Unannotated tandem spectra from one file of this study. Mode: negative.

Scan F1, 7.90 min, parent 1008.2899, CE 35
  m/z (Th)     I(rel)
---------------------
  473.0902        234
  477.0615        214
  495.0718        713
  512.2106        165
  534.1927        165
  574.0771        216
  592.0878        139
  609.2267        176
  627.1247        433
  631.2091        164
  675.1725        118
  706.1300        421
  707.1162        202
  724.1408        999
  725.1435        114
  988.2829        365
  990.2774        933
  991.2683        414

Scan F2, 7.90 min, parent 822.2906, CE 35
  m/z (Th)     I(rel)
---------------------
  461.1673         18
  559.1666         11
  576.1938         30
  593.2206         40
  673.2099         86
  674.2128         29
  786.2670         16
  787.2537         30
  804.2788        999
  805.2806        265

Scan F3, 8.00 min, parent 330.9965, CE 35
  m/z (Th)     I(rel)
---------------------
  194.9241         17
  218.9824         89
  234.9328         31
  262.8542         12
  262.8931         36
  263.0085        999
  264.0121         51
  286.9152         42
  302.8439         56
  304.8598         14

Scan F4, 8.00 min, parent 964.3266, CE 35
  m/z (Th)     I(rel)
---------------------
  336.0817         27
  433.0978         60
  451.1084        177
  468.1349         22
  530.1138         47
  534.1929         39
  548.1244        225
  549.1274         24
  565.1508         34
  566.1345         26
  583.1613         31
  609.2270         39
  631.2090         98
  760.2508         64
  928.3038        104
  929.2999         22
  946.3140        999
  947.3148        228

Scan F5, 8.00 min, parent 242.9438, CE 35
  m/z (Th)     I(rel)
---------------------
  148.9569         13
  174.9560        999
  175.9593         28

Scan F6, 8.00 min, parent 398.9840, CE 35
  m/z (Th)     I(rel)
---------------------
  218.9826         39
  263.0087        239
  268.8860         22
  286.9698         91
  326.8868         81
  330.8390         97
  330.8806         26
  330.9002         58
  330.9958        999
  331.9995         68
  341.0853         11
  344.8976         30
  352.9780         17

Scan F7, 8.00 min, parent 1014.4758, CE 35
  m/z (Th)     I(rel)
---------------------
  823.3935        119
  841.4049        192
  849.4101        111
  867.4206        158
  885.4309        838
  886.4335        161
  908.4091         75
  934.4261         91
  940.4363         88
  952.4364        539
  953.4392        122
  966.4517        104
  970.4468        999
  971.4500        233
  984.4630        331
  985.4654         76
  996.4627        716
  997.4649        130

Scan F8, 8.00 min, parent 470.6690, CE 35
  m/z (Th)     I(rel)
---------------------
  185.0569         65
  283.1412         36
  296.0886         12
  314.0993         13
  380.1570         45
  397.1837        143
  398.1871         25
  411.1154         19
  412.0983         15
  429.1258         44
  452.6575        310
  453.1587        121
  453.6595         31
  461.6628        999
  462.1638        343
  462.6648         65

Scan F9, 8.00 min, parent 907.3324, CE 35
  m/z (Th)     I(rel)
---------------------
  616.2350        999
  617.2382        119
  642.2508         21
  863.3400         45

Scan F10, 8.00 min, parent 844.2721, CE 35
  m/z (Th)     I(rel)
---------------------
  483.1492         42
  501.1596         33
  598.1761        115
  599.1791         25
  615.2010         52
  695.1921        148
  696.1945         22
  808.2514         27
  809.2359         24
  826.2608        999
  827.2627        298

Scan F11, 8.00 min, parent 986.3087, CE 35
  m/z (Th)     I(rel)
---------------------
  358.0636         88
  397.1843         91
  455.0796         56
  473.0902        485
  494.2002         64
  556.1745         56
  570.1061        499
  571.1091         59
  588.1166        100
  605.1434        133
  609.2269        353
  653.1905        367
  684.1485         73
  702.1589         87
  911.2749        115
  966.3005        123
  968.2961        999
  969.2914        313

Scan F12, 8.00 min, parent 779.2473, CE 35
  m/z (Th)     I(rel)
---------------------
  340.0778         30
  362.0596         32
  380.0704         65
  397.0966         34
  459.0756         13
  477.0863         53
  518.1500         21
  614.1815         16
  632.1923        186
  633.1933         33
  650.2023         88
  651.2066         18
  743.2261         59
  744.2143         30
  761.2347        999
  762.2369        213

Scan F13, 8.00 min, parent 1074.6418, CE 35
  m/z (Th)     I(rel)
---------------------
 1028.6345        999
 1029.6373        321

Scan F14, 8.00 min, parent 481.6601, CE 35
  m/z (Th)     I(rel)
---------------------
  152.9953         11
  283.1412        103
  336.0810         49
  345.1314         66
  354.0915         43
  380.1566         72
  392.8167         27
  397.1836        401
  398.1866         63
  412.9145         47
  434.8972         38
  451.1076         76
  463.2096         35
  472.6536        999
  473.1543        387
  473.6529         64

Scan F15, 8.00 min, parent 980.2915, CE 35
  m/z (Th)     I(rel)
---------------------
  352.0467        117
  370.0572         69
  449.0631         72
  467.0734        447
  546.0796         75
  550.1578         99
  564.0898        314
  581.1160        101
  582.0997        238
  599.1265        341
  647.1737        380
  678.1322        138
  696.1423        331
  776.2166        127
  905.2580         62
  944.2690         94
  962.2802        999
  963.2743        255

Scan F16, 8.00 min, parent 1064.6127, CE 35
  m/z (Th)     I(rel)
---------------------
  967.5844         30
 1028.6348        999
 1029.6377        323

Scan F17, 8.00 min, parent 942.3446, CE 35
  m/z (Th)     I(rel)
---------------------
  397.1845         12
  429.1264         22
  494.2007         11
  508.1323         11
  526.1428         86
  543.1690         13
  609.2270         39
  720.2586         21
  906.3222         66
  907.3129         34
  924.3327        999
  925.3309        284
  926.3197         14

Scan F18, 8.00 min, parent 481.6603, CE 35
  m/z (Th)     I(rel)
---------------------
  265.1304         13
  283.1414        142
  284.1447         13
  336.0812         48
  354.0917         40
  380.1572         64
  397.1838        416
  398.1869         71
  444.1430         10
  451.1077        113
  452.1107         16
  464.1461         11
  468.1343         13
  472.6537        999
  473.1541        370
  473.6540         72

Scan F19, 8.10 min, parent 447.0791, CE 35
  m/z (Th)     I(rel)
---------------------
  246.0382         23
  267.9468        122
  268.0205         68
  356.9063         42
  379.0908        999
  380.0940        157
  401.0738         42
  401.9207         11

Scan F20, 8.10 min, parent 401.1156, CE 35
  m/z (Th)     I(rel)
---------------------
  134.0609         50
  178.0508        999
  179.0541         60
  200.0328        117
  200.0748        195
  221.8421         61
  234.0204        969
  235.0236         62
  290.0277         30
  355.1274         44
  355.9155         50
  381.0675         25

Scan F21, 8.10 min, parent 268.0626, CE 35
  m/z (Th)     I(rel)
---------------------
  100.9676         23
  113.0242         16
  200.0328         15
  200.0749        999
  200.8807         17
  201.0785         87
  223.9569        328
  224.0307         40
  224.9599         37

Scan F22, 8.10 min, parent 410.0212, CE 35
  m/z (Th)     I(rel)
---------------------
  231.9696         13
  249.9805         43
  274.9758         13
  290.9833         14
  322.0395         11
  323.0485         72
  342.0066         16
  342.8260         13
  363.9281         52
  364.9241         32
  365.0218         18
  365.0426         12
  366.0305        999
  367.0362        398

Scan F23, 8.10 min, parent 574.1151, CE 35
  m/z (Th)     I(rel)
---------------------
  351.0657         19
  395.0556        999
  396.0585        142
  413.0663         21
  527.9355         10
  556.1033         16

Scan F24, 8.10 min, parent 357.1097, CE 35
  m/z (Th)     I(rel)
---------------------
  134.0606         22
  177.9026         15
  178.0504        999
  179.0539         65
  222.0150         11
  268.9545        110
  269.9573         10
  290.0280         16
  290.0643        125
  310.9485         15
  312.8404         12
  320.9942         21
  337.0772         25

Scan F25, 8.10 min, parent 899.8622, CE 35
  m/z (Th)     I(rel)
---------------------
  758.3101        118
  767.3148        567
  767.8171        472
  768.3168        142
  776.3225        168
  784.8330        147
  815.8238        192
  816.3254        161
  824.8288        501
  825.3300        371
  825.8330        119
  833.3426        132
  872.8447        125
  873.3454        161
  881.8497        999
  882.3505        754
  882.8501        322
  890.8570        100

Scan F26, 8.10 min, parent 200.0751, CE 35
  m/z (Th)     I(rel)
---------------------
   87.0080         56
   89.0241        999
  110.9697        361
  127.0393         56
  129.0163         67
  134.0608        151
  137.8986        172
  139.1122         61
  155.9513        344
  155.9880        124
  156.9592        270
  157.0861         69
  172.8856        190
  172.9375         72
  181.8794         53
  183.0659         96
  184.0873         52
  185.0951         56

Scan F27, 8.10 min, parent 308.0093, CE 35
  m/z (Th)     I(rel)
---------------------
  262.0032        999
  263.0067         75

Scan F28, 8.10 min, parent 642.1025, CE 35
  m/z (Th)     I(rel)
---------------------
  441.0206         11
  441.0608        282
  442.0642         32
  462.9244         15
  463.0421         12
  574.1135        999
  575.1168        180
  595.9181         11
  596.0956        246
  597.0970         41

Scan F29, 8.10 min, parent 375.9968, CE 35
  m/z (Th)     I(rel)
---------------------
  308.0087        999
  309.0121         89
  329.9906        171
  330.9942         13

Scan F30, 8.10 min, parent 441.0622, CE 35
  m/z (Th)     I(rel)
---------------------
  260.9735         10
  262.0034        102
  304.9138         17
  350.8893         19
  395.0558        999
  395.9602         11
  396.0592        153
  413.0664         23
